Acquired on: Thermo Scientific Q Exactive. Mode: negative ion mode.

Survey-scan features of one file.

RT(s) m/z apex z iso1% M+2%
567 141.070 7.2e4 - - -
567 137.024 6.5e4 - - -
567 323.080 5.7e4 - - -
567 131.071 5.2e4 - - -
569 201.124 1.6e5 - - -
569 334.020 1.1e5 - - -
569 165.007 7.5e4 - - -
569 361.039 6.5e4 - - -
569 204.099 5.8e4 - - -
569 282.096 5.7e4 - - -
569 512.285 5.1e4 - - -
569 88.998 4.8e4 - - -
569 437.506 4.6e4 - - -
569 165.055 4.6e4 - - -
569 256.006 4.0e4 - - -
570 300.106 3.6e5 1 11 -
570 143.107 3.2e5 - - -
570 115.076 2.3e5 - - -
570 445.199 2.3e5 - - -
570 318.028 2.2e5 - - -
570 459.196 1.3e5 - - -
570 364.124 1.3e5 - - -
570 207.077 9.5e4 - - -
570 346.015 9.0e4 - - -
570 405.164 8.7e4 - - -
570 307.112 8.0e4 - - -
570 388.184 7.2e4 - - -
570 143.021 6.9e4 - - -
570 298.044 6.6e4 - - -
570 280.050 6.5e4 - - -
570 336.018 5.8e4 - - -
570 240.075 5.5e4 - - -
570 517.154 5.2e4 - - -
570 416.198 5.0e4 - - -
570 322.088 4.4e4 - - -
572 218.204 2.8e5 - - -
572 240.085 1.3e5 - - -
572 185.154 1.0e5 - - -
572 167.065 6.5e4 - - -
572 187.107 4.8e4 - - -
572 344.025 4.0e4 - - -
573 109.040 3.1e5 1 9 -
573 181.073 2.8e5 1 7 -
573 87.045 2.5e5 - - -
573 223.020 5.5e4 - - -
573 220.996 4.6e4 - - -
575 218.006 1.2e5 - - -
575 119.035 1.0e5 - - -
575 221.104 7.6e4 - - -
575 123.988 5.4e4 - - -
576 122.025 5.6e4 - - -
576 89.035 4.9e4 - - -
577 233.064 2.0e5 - - -
577 260.083 1.7e5 - - -
577 234.975 7.8e4 - - -
577 162.056 7.7e4 - - -
577 241.217 5.5e4 - - -
577 302.099 4.2e4 - - -
579 242.078 2.9e5 - - -
579 278.055 5.3e4 - - -
579 156.965 5.2e4 - - -
579 137.035 5.0e4 - - -
579 411.107 4.4e4 - - -
580 242.151 1.2e5 - - -
580 158.082 7.6e4 - - -
580 228.038 7.2e4 - - -
580 373.173 6.9e4 - - -
580 136.040 6.7e4 - - -
580 285.157 6.3e4 - - -
582 131.042 4.2e5 1 18 -
582 317.148 2.2e5 1 29 -
582 194.045 1.6e5 - - -
582 116.035 1.1e5 - - -
582 448.196 7.8e4 - - -
582 219.077 7.8e4 - - -
583 131.138 4.4e5 - - -
583 219.100 3.2e5 - - -
583 283.264 3.0e5 - - -
583 377.122 2.8e5 - - -
583 359.150 2.1e5 - - -
583 409.147 2.1e5 - - -
583 321.080 1.8e5 - - -
583 299.137 1.8e5 - - -
583 224.803 1.7e5 - - -
583 252.083 1.5e5 - - -
583 430.223 1.4e5 - - -
583 244.099 1.3e5 - - -
583 343.172 1.3e5 - - -
583 214.069 1.2e5 - - -
583 371.180 1.2e5 - - -
583 166.064 1.1e5 - - -
583 295.166 9.7e4 - - -
583 136.991 8.2e4 - - -
583 171.831 8.2e4 - - -
583 281.248 7.9e4 - - -
583 382.117 6.7e4 - - -
583 190.108 6.2e4 - - -
584 188.046 4.3e5 1 14 44
584 170.080 3.8e5 - - -
584 167.836 1.9e5 - - -
584 169.833 1.7e5 - - -
584 228.064 1.5e5 - - -
584 223.798 1.5e5 - - -
584 365.167 1.4e5 - - -
584 317.139 1.3e5 - - -
584 256.236 1.0e5 - - -
584 308.044 1.0e5 - - -
584 191.034 9.9e4 - - -
584 379.118 9.7e4 - - -
584 385.072 6.7e4 - - -
584 341.122 6.2e4 - - -
586 306.049 2.5e5 - - -
586 212.834 1.9e5 - - -
586 147.031 1.1e5 - - -
586 227.201 1.1e5 - - -
586 215.065 1.1e5 - - -
586 227.074 6.0e4 - - -
586 171.831 5.9e4 - - -
586 157.872 5.2e4 - - -
586 303.119 4.9e4 - - -
586 122.023 4.7e4 - - -
587 213.093 2.1e5 - - -
587 113.061 2.0e5 - - -
587 221.800 1.8e5 - - -
587 214.833 1.7e5 - - -
587 120.016 1.4e5 - - -
587 323.156 1.1e5 - - -
587 225.796 9.7e4 - - -
587 284.267 7.2e4 - - -
587 132.097 6.8e4 - - -
587 274.096 6.4e4 - - -
587 96.977 6.4e4 - - -
587 138.860 5.6e4 - - -
587 264.032 5.4e4 - - -
587 135.894 5.0e4 - - -
588 94.925 3.2e5 - - -
588 121.944 2.3e5 - - -
588 173.004 1.8e5 - - -
588 171.102 1.1e5 - - -
588 130.057 8.1e4 - - -
588 436.239 7.6e4 - - -
588 180.041 7.3e4 - - -
588 163.040 7.0e4 - - -
588 170.082 6.2e4 - - -
588 227.086 5.4e4 - - -
590 119.035 7.6e4 - - -
590 74.962 6.2e4 - - -
590 175.001 6.1e4 - - -
590 352.213 4.2e4 - - -
591 221.093 3.0e5 1 11 -
591 582.199 1.5e5 1 39 -
591 148.906 8.2e4 - - -
591 226.801 6.9e4 - - -
591 189.953 6.1e4 - - -
593 226.013 7.4e4 - - -
593 254.036 5.6e4 - - -
593 588.218 4.7e4 - - -
594 122.025 6.5e4 - - -
595 96.970 2.0e5 - - -
595 218.093 1.2e5 - - -
595 243.062 7.8e4 - - -
595 229.009 5.9e4 - - -
595 190.120 5.6e4 - - -
597 139.015 8.6e4 - - -
597 180.926 4.3e4 - - -
598 140.964 8.6e4 - - -
598 158.939 8.5e4 - - -
598 164.005 4.8e4 - - -
600 213.015 5.9e4 - - -
600 145.040 4.8e4 - - -
603 141.070 1.0e5 - - -
603 223.020 9.0e4 - - -
603 139.087 7.7e4 - - -
604 135.971 2.9e5 - - -
604 122.033 2.0e5 - - -
604 154.947 1.9e5 - - -
604 96.009 5.7e4 - - -
605 196.994 1.7e5 - - -
605 152.996 9.1e4 - - -
605 118.030 8.2e4 - - -
605 174.056 5.9e4 - - -
605 189.953 4.9e4 - - -
607 172.957 4.0e5 - - -
607 196.025 1.7e5 - - -
607 192.958 1.1e5 - - -
607 140.963 1.1e5 - - -
607 132.982 9.6e4 - - -
607 299.006 9.3e4 - - -
607 232.979 7.0e4 - - -
607 256.995 6.9e4 - - -
607 189.041 6.7e4 - - -
607 283.028 4.9e4 - - -
607 236.992 4.9e4 - - -
607 278.000 4.1e4 - - -
607 173.957 4.0e4 - - -
608 130.051 1.3e5 - - -
608 235.072 1.3e5 - - -
608 137.024 7.9e4 - - -
608 88.997 5.9e4 - - -
608 162.019 5.5e4 - - -
608 165.022 5.4e4 - - -
608 221.030 4.8e4 - - -
608 124.051 4.2e4 - - -
608 250.981 4.1e4 - - -
608 240.964 4.0e4 - - -
610 224.165 4.2e5 - - -
610 92.034 2.6e5 - - -
610 219.077 1.1e5 - - -
610 166.051 8.1e4 - - -
610 122.024 6.9e4 - - -
610 88.998 4.6e4 - - -
610 192.030 4.3e4 - - -
611 87.020 1.5e5 - - -
611 200.023 9.9e4 - - -
611 117.056 7.6e4 - - -
611 167.071 5.7e4 - - -
613 74.024 1.6e5 - - -
613 161.035 8.3e4 - - -
613 214.083 5.8e4 - - -
613 89.051 4.8e4 - - -
614 130.108 1.9e5 - - -
614 119.035 1.7e5 - - -
614 130.114 1.1e5 - - -
614 294.093 1.0e5 - - -
614 217.835 5.6e4 - - -
614 304.024 5.0e4 - - -
614 99.045 4.1e4 - - -
615 131.043 4.1e5 - - -
615 188.046 3.4e5 - - -
615 116.972 3.3e5 - - -
615 336.148 3.0e5 - - -
615 117.019 2.8e5 - - -
615 306.049 2.4e5 - - -
615 215.065 2.3e5 - - -
615 286.088 1.9e5 - - -
615 167.836 1.7e5 - - -
615 314.155 1.4e5 - - -
615 221.154 1.3e5 - - -
615 136.862 1.1e5 - - -
615 227.056 1.0e5 - - -
615 121.014 8.7e4 - - -
615 304.052 8.7e4 - - -
615 208.110 6.3e4 - - -
615 129.893 6.1e4 - - -
615 254.143 5.8e4 - - -
615 205.075 5.0e4 - - -
617 285.157 4.1e5 - - -
617 136.863 3.6e5 - - -
617 170.079 2.9e5 - - -
617 430.223 2.5e5 1 26 -
617 155.874 1.8e5 - - -
617 338.164 1.8e5 - - -
617 233.056 1.7e5 - - -
617 414.246 1.5e5 - - -
617 365.166 1.4e5 - - -
617 512.226 1.1e5 - - -
617 176.981 9.7e4 - - -
617 254.075 8.5e4 - - -
617 436.240 7.8e4 - - -
617 423.286 7.7e4 - - -
617 227.985 7.0e4 - - -
617 226.801 6.9e4 - - -
617 166.014 6.7e4 - - -
617 346.035 6.7e4 - - -
617 251.161 6.7e4 - - -
617 240.996 6.5e4 - - -
617 171.832 6.4e4 - - -
617 273.100 6.3e4 - - -
617 110.036 6.1e4 - - -
617 112.999 4.3e4 - - -
618 272.099 4.0e5 1 14 22
618 343.172 3.4e5 - - -
618 246.066 2.7e5 - - -
618 317.139 2.7e5 - - -
618 219.020 2.3e5 - - -
618 269.121 2.3e5 1 30 -
618 227.075 1.8e5 1 15 -
618 236.105 1.7e5 - - -
618 228.064 1.5e5 - - -
618 214.069 1.5e5 - - -
618 377.122 1.4e5 - - -
618 323.156 1.3e5 - - -
618 149.024 1.2e5 - - -
618 399.142 1.2e5 - - -
618 151.040 1.2e5 - - -
618 221.018 1.1e5 - - -
618 308.044 1.1e5 - - -
618 251.111 1.0e5 - - -
618 114.019 9.6e4 - - -
618 448.195 8.0e4 - - -
618 192.105 7.9e4 - - -
618 267.090 7.5e4 - - -
619 131.138 3.7e5 - - -
619 92.928 3.6e5 - - -
619 204.055 2.0e5 - - -
619 299.138 1.5e5 - - -
619 379.118 1.1e5 - - -
619 149.944 1.1e5 - - -
619 169.833 8.8e4 - - -
619 215.015 7.7e4 - - -
619 264.032 7.5e4 - - -
619 212.834 6.9e4 - - -
619 354.102 5.9e4 - - -
619 470.215 5.9e4 - - -
621 137.035 4.4e5 - - -
621 168.066 3.5e5 - - -
621 150.056 1.4e5 - - -
621 370.079 8.2e4 - - -
621 441.153 8.1e4 - - -
621 345.170 7.8e4 - - -
621 214.833 6.3e4 - - -
621 183.102 5.0e4 - - -
621 221.800 5.0e4 - - -
621 125.097 4.8e4 - - -
621 168.030 4.3e4 - - -
622 130.065 2.4e5 - - -
622 93.046 2.4e5 - - -
622 146.045 2.4e5 - - -
622 77.015 2.3e5 - - -
622 130.110 1.6e5 - - -
622 252.083 1.4e5 - - -
622 130.051 1.4e5 - - -
622 148.906 1.2e5 - - -
622 120.020 8.9e4 - - -
622 99.009 8.1e4 - - -
622 130.129 6.3e4 - - -
622 126.056 5.3e4 - - -
622 164.035 5.2e4 - - -
622 130.022 5.1e4 - - -
622 355.093 4.9e4 - - -
622 180.037 4.5e4 - - -
622 162.031 4.1e4 - - -
624 128.072 2.9e5 - - -
624 146.908 2.4e5 - - -
624 157.872 8.3e4 - - -
624 117.056 8.0e4 - - -
624 130.121 6.8e4 - - -
624 122.024 6.8e4 - - -
624 222.021 6.2e4 - - -
624 78.919 5.1e4 - - -
624 222.936 4.6e4 - - -
624 197.093 4.3e4 - - -
625 130.104 2.9e5 - - -
625 147.946 2.0e5 - - -
625 102.019 1.1e5 - - -
625 265.075 9.8e4 - - -
625 328.069 8.6e4 - - -
625 150.948 7.6e4 - - -
625 180.926 6.3e4 - - -
625 144.066 5.1e4 - - -
626 118.969 1.2e5 - - -
626 235.181 6.3e4 - - -
626 122.024 6.1e4 - - -
626 216.051 5.1e4 - - -
626 188.939 4.3e4 - - -
626 187.107 4.1e4 - - -
626 123.946 4.1e4 - - -
628 95.025 1.9e5 - - -
628 76.970 1.4e5 - - -
628 88.004 1.2e5 - - -
628 282.156 6.0e4 - - -
628 225.169 5.3e4 - - -
628 162.960 4.9e4 - - -
628 123.020 4.5e4 - - -
628 89.051 4.0e4 - - -
629 140.963 9.5e4 - - -
629 152.035 6.6e4 - - -
629 105.979 5.3e4 - - -
629 108.937 4.8e4 - - -
629 145.040 4.3e4 - - -
632 106.041 2.2e5 - - -
632 286.078 1.2e5 - - -
632 101.981 5.6e4 - - -
633 151.061 1.8e5 - - -
633 301.120 8.9e4 - - -
633 157.872 4.9e4 - - -
635 199.055 3.1e5 - - -
635 244.031 1.1e5 - - -
635 130.072 6.8e4 - - -
635 156.965 5.3e4 - - -
636 149.043 1.7e5 - - -
636 100.040 1.4e5 - - -
638 175.984 2.0e5 - - -
638 306.033 1.2e5 - - -
638 319.076 8.6e4 - - -
638 264.022 8.0e4 - - -
638 158.939 7.8e4 - - -
638 346.025 4.5e4 - - -
639 290.055 8.7e4 - - -
639 207.999 5.0e4 - - -
641 147.986 2.1e5 - - -
641 123.989 1.1e5 - - -
641 222.012 8.9e4 - - -
641 270.039 5.6e4 - - -
641 324.005 4.1e4 - - -
642 148.101 2.2e5 - - -
642 90.971 1.2e5 - - -
642 141.070 8.5e4 - - -
642 180.926 4.5e4 - - -
645 204.970 8.2e4 - - -
